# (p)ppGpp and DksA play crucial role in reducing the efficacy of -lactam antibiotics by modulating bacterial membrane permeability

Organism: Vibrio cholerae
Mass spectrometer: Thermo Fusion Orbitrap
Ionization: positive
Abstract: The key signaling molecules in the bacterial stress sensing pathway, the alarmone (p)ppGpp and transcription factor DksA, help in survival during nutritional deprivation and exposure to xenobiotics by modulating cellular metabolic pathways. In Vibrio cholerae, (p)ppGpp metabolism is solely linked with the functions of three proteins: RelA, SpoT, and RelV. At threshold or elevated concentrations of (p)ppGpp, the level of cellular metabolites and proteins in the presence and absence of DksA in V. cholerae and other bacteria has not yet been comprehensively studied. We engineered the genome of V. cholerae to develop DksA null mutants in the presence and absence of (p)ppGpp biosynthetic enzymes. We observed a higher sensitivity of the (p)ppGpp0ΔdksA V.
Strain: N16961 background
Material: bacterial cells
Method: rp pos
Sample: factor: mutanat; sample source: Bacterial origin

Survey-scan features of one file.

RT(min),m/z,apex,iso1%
8.35,111.044,4.0e3,-
8.38,171.149,3.7e4,-
8.38,633.370,1.7e4,63
8.38,652.873,1.7e4,-
8.38,655.351,1.5e4,118
8.38,686.879,1.4e4,50
8.38,163.061,1.1e4,-
8.38,233.077,1.0e4,-
8.38,181.071,9.4e3,-
8.38,394.347,7.1e3,-
8.38,127.979,4.9e3,-
8.41,227.125,4.5e4,-
8.41,136.022,1.7e4,-
8.41,655.382,1.6e4,-
8.41,191.972,1.0e4,-
8.41,166.036,9.0e3,-
8.41,172.133,6.1e3,-
8.41,299.126,5.0e3,-
8.44,317.141,3.2e4,-
8.44,195.065,2.2e4,-
8.44,195.099,2.1e4,-
8.44,104.963,1.8e4,-
8.44,677.365,1.3e4,58
8.44,173.117,8.8e3,-
8.44,578.318,8.1e3,-
8.44,375.183,5.6e3,-
8.46,229.141,1.5e4,-
8.46,868.837,9.6e3,-
8.46,207.159,9.3e3,-
8.46,672.372,8.5e3,-
8.46,121.017,8.2e3,-
8.46,132.066,5.4e3,-
8.46,221.116,5.2e3,-
8.49,813.421,4.4e4,74
8.49,185.057,3.1e4,-
8.49,141.959,2.6e4,-
8.49,205.988,1.8e4,-
8.49,202.033,1.4e4,-
8.49,120.981,1.2e4,-
8.49,868.637,1.1e4,-
